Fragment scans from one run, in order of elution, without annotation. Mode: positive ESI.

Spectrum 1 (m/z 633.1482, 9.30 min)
- 145.0494 = 20
- 184.8866 = 20
- 315.1923 = 20
- 633.1512 = 999

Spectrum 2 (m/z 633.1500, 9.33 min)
- 184.8895 = 20
- 225.0650 = 17
- 294.8640 = 16
- 357.0724 = 27
- 633.1507 = 999

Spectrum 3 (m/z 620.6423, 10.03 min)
- 125.9925 = 56
- 204.9747 = 34
- 247.9286 = 28
- 268.9891 = 32
- 269.9369 = 37
- 284.8171 = 77
- 287.9500 = 43
- 289.9439 = 75
- 290.9277 = 42
- 292.9168 = 37
- 311.9484 = 38
- 331.9548 = 148
- 333.9479 = 56
- 351.9594 = 85
- 352.9442 = 29
- 353.9582 = 62
- 371.9688 = 38
- 373.9640 = 28
- 391.9764 = 40
- 393.9694 = 190
- 395.9677 = 44
- 398.9604 = 28
- 411.9799 = 30
- 413.9763 = 92
- 415.9723 = 139
- 416.9525 = 37
- 455.9854 = 130
- 457.9843 = 62
- 475.9954 = 254
- 477.9901 = 362
- 478.9928 = 50
- 494.0045 = 33
- 496.0004 = 40
- 540.0060 = 999
- 541.0056 = 112
- 558.0147 = 282

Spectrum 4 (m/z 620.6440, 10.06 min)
- 125.9901 = 34
- 168.0037 = 27
- 190.9032 = 28
- 245.9388 = 28
- 269.9361 = 57
- 274.9373 = 51
- 284.8168 = 56
- 287.9496 = 37
- 289.9429 = 67
- 290.9296 = 46
- 291.9384 = 42
- 329.9584 = 46
- 331.9534 = 94
- 333.9513 = 38
- 349.9652 = 27
- 351.9585 = 60
- 353.9545 = 80
- 371.9676 = 42
- 373.9636 = 32
- 391.9807 = 26
- 393.9712 = 215
- 394.9726 = 28
- 395.9630 = 42
- 411.9787 = 27
- 413.9779 = 122
- 414.9652 = 29
- 415.9721 = 188
- 455.9868 = 197
- 457.9837 = 47
- 475.9940 = 172
- 476.9985 = 30
- 477.9903 = 393
- 478.9764 = 38
- 540.0059 = 999
- 541.0109 = 91
- 558.0175 = 268

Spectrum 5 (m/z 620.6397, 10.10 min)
- 80.9488 = 26
- 168.0010 = 33
- 184.8876 = 37
- 190.9014 = 28
- 204.9721 = 37
- 269.9393 = 31
- 274.9314 = 28
- 284.8145 = 57
- 289.9418 = 33
- 290.9292 = 26
- 329.9559 = 32
- 331.9511 = 82
- 333.9476 = 37
- 334.9285 = 24
- 351.9603 = 37
- 353.9540 = 45
- 373.9674 = 28
- 391.9809 = 28
- 393.9706 = 198
- 394.9723 = 27
- 395.9657 = 31
- 413.9763 = 110
- 415.9710 = 112
- 416.9565 = 24
- 455.9856 = 150
- 457.9825 = 74
- 475.9938 = 205
- 476.9996 = 32
- 477.9889 = 368
- 478.9896 = 48
- 540.0068 = 999
- 541.0101 = 106
- 558.0159 = 319
- 559.0211 = 40
- 618.1185 = 25
- 619.1164 = 24

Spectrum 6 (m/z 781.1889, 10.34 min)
- 80.9481 = 35
- 107.9675 = 31
- 216.9229 = 26
- 284.8134 = 43
- 342.7770 = 35
- 357.0736 = 18
- 400.7316 = 22
- 778.9999 = 17
- 781.1876 = 999

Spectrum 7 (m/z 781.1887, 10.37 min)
- 107.9679 = 50
- 184.8869 = 30
- 216.9215 = 47
- 268.8189 = 40
- 277.1425 = 40
- 282.8225 = 32
- 284.8139 = 79
- 299.0586 = 38
- 342.7717 = 75
- 347.1048 = 30
- 352.8028 = 64
- 355.0652 = 32
- 356.0759 = 29
- 781.1892 = 999

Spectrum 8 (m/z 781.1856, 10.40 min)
- 206.8935 = 22
- 216.9214 = 30
- 275.8791 = 23
- 284.8142 = 52
- 342.7743 = 46
- 343.7666 = 28
- 352.7999 = 29
- 781.1867 = 999

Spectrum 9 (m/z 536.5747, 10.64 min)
- 158.9629 = 33
- 184.8888 = 45
- 195.0971 = 35
- 200.9522 = 34
- 282.2767 = 50
- 284.2926 = 74
- 536.5782 = 999

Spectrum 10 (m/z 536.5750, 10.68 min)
- 158.9634 = 43
- 163.0759 = 32
- 282.2820 = 41
- 284.2958 = 41
- 284.8144 = 36
- 536.5775 = 999

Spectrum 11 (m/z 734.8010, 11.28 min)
- 90.9770 = 91
- 132.9861 = 17
- 158.9639 = 323
- 200.9547 = 29
- 226.9508 = 999
- 227.9533 = 79
- 294.9385 = 41
- 362.9275 = 124
- 430.9113 = 37
- 528.9913 = 19
- 673.4972 = 24
- 691.5093 = 19

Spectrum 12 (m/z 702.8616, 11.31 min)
- 90.9772 = 122
- 158.9637 = 308
- 159.9672 = 24
- 200.9545 = 46
- 216.9249 = 23
- 226.9510 = 999
- 227.9570 = 24
- 228.9588 = 31
- 294.9380 = 68
- 347.0915 = 25
- 362.9255 = 135
- 430.9161 = 51

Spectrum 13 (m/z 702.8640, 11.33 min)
- 90.9776 = 90
- 158.9636 = 335
- 193.0830 = 22
- 200.9524 = 80
- 205.0471 = 17
- 216.9209 = 27
- 226.9514 = 999
- 227.9560 = 28
- 228.9568 = 22
- 294.9341 = 36
- 362.9250 = 118
- 430.9155 = 39

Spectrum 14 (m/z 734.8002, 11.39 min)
- 90.9762 = 77
- 158.9635 = 268
- 200.9524 = 21
- 226.9507 = 999
- 227.9524 = 72
- 228.9529 = 15
- 294.9380 = 86
- 362.9253 = 111
- 430.9117 = 29
- 673.5158 = 16
- 674.4964 = 19
- 691.5060 = 24

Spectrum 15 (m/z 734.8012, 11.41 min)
- 90.9778 = 68
- 158.9638 = 323
- 159.9657 = 16
- 200.9532 = 36
- 226.9513 = 999
- 227.9526 = 25
- 294.9380 = 67
- 362.9263 = 144
- 430.9125 = 21
- 673.4788 = 15
- 691.5110 = 22
- 692.5178 = 26

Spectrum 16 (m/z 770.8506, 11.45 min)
- 90.9766 = 77
- 158.9643 = 190
- 200.9505 = 66
- 216.9220 = 21
- 218.9194 = 14
- 226.9512 = 999
- 227.9545 = 44
- 228.9577 = 24
- 294.9411 = 60
- 352.9029 = 14
- 362.9243 = 171
- 430.9153 = 111

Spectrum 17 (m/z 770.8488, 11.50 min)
- 90.9773 = 57
- 123.0391 = 12
- 132.9900 = 11
- 158.9643 = 135
- 200.9518 = 45
- 226.9515 = 999
- 227.9559 = 32
- 228.9551 = 27
- 252.8784 = 12
- 292.9679 = 11
- 294.9387 = 88
- 296.9973 = 14
- 362.9281 = 187
- 430.9142 = 97
- 432.9217 = 14
- 498.9016 = 12

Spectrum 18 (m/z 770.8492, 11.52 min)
- 90.9757 = 54
- 123.0407 = 11
- 158.9644 = 184
- 159.9658 = 12
- 200.9509 = 51
- 226.9516 = 999
- 227.9545 = 65
- 228.9555 = 18
- 294.9382 = 84
- 298.0250 = 11
- 336.9279 = 21
- 362.9256 = 206
- 363.9335 = 24
- 430.9141 = 123
- 431.9158 = 13
- 498.8982 = 17
- 566.8825 = 18
- 768.7305 = 14

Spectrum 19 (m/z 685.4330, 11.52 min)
- 90.9753 = 26
- 158.9638 = 44
- 175.0342 = 16
- 200.9531 = 17
- 216.9239 = 32
- 226.9497 = 127
- 243.9397 = 17
- 683.4293 = 15
- 685.4365 = 999

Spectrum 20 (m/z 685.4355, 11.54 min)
- 158.9637 = 29
- 175.0352 = 7
- 216.9227 = 13
- 218.9190 = 8
- 226.9500 = 46
- 243.9465 = 5
- 683.6353 = 6
- 685.4351 = 999

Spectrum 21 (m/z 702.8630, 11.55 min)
- 90.9774 = 43
- 158.9640 = 280
- 200.9528 = 17
- 226.9507 = 999
- 227.9541 = 55
- 228.9520 = 11
- 294.9399 = 40
- 362.9261 = 138
- 430.9120 = 42

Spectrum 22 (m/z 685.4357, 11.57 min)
- 158.9640 = 20
- 226.9506 = 25
- 685.4353 = 999

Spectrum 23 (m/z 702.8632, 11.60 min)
- 90.9769 = 66
- 158.9636 = 255
- 200.9539 = 25
- 226.9516 = 999
- 227.9545 = 39
- 294.9363 = 57
- 362.9263 = 112
- 430.9159 = 40

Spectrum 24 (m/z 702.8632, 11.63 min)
- 90.9771 = 62
- 158.9641 = 282
- 200.9505 = 11
- 226.9514 = 999
- 227.9551 = 42
- 228.9561 = 11
- 294.9389 = 51
- 362.9260 = 145
- 363.9341 = 10
- 430.9131 = 55

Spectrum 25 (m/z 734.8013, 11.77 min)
- 90.9766 = 91
- 158.9636 = 200
- 200.9528 = 19
- 216.9264 = 12
- 226.9510 = 999
- 227.9570 = 34
- 294.9366 = 41
- 336.9254 = 12
- 352.8956 = 12
- 362.9262 = 158
- 363.9306 = 25
- 430.9150 = 61
- 431.9129 = 15
- 673.4858 = 17
- 674.5094 = 17
- 691.5127 = 26
- 692.5162 = 12

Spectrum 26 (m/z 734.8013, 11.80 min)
- 90.9768 = 71
- 158.9640 = 258
- 162.0484 = 14
- 226.9516 = 999
- 227.9530 = 40
- 256.9677 = 12
- 269.9926 = 12
- 294.9372 = 57
- 362.9289 = 144
- 430.9136 = 55
- 498.9045 = 12
- 673.5137 = 11
- 674.5142 = 15
- 691.5111 = 34
- 692.5089 = 13

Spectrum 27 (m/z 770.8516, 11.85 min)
- 90.9773 = 47
- 158.9648 = 159
- 200.9499 = 21
- 226.9516 = 999
- 227.9550 = 46
- 228.9577 = 18
- 294.9399 = 90
- 362.9266 = 262
- 363.9258 = 13
- 364.9423 = 12
- 430.9134 = 119
- 431.9173 = 19
- 498.8992 = 16
- 566.8963 = 11

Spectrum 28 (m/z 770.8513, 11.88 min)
- 90.9768 = 46
- 158.9640 = 131
- 200.9543 = 14
- 226.9516 = 999
- 227.9550 = 32
- 294.9380 = 61
- 298.0209 = 12
- 362.9264 = 252
- 363.9323 = 14
- 430.9124 = 162
- 431.9159 = 12
- 498.9023 = 16
- 566.8820 = 13

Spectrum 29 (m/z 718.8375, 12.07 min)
- 90.9772 = 133
- 158.9637 = 389
- 175.0261 = 52
- 176.0647 = 118
- 226.9527 = 999
- 242.9276 = 53
- 311.0106 = 104
- 312.0402 = 143
- 362.9265 = 143
- 430.9162 = 74

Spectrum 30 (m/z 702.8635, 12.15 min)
- 90.9770 = 61
- 158.9640 = 248
- 226.9514 = 999
- 227.9539 = 48
- 228.9566 = 12
- 294.9382 = 50
- 362.9264 = 137
- 363.9304 = 13
- 430.9136 = 60

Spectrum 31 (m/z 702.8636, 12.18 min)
- 90.9771 = 45
- 158.9634 = 221
- 200.9520 = 11
- 226.9514 = 999
- 227.9538 = 38
- 228.9546 = 16
- 294.9403 = 44
- 298.0279 = 11
- 362.9259 = 145
- 430.9130 = 62

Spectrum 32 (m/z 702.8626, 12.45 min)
- 90.9771 = 70
- 158.9641 = 244
- 226.9512 = 999
- 227.9549 = 35
- 228.9575 = 14
- 291.9035 = 10
- 294.9379 = 51
- 362.9267 = 164
- 430.9126 = 72
- 431.9172 = 10
- 498.9015 = 11

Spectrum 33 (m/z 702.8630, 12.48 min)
- 90.9772 = 74
- 158.9638 = 221
- 200.9527 = 11
- 226.9514 = 999
- 227.9547 = 32
- 228.9568 = 18
- 294.9391 = 48
- 362.9261 = 170
- 430.9112 = 61
- 498.8999 = 11

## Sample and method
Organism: Gracilaria
Mass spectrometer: maXis
Study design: Untargeted LC-MS/MS profiling of extracts from different seaweed species collected in Hawaii. The design compares species; there are no interventions.
Preparation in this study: 50% methanol/water extracts of dried seaweed; LC-MS/MS on a Bruker maXis qTOF.
Material: seaweed thallus
Extract: 50% methanol/water
Title: Macroalgae samples from Kona, HI
Accession: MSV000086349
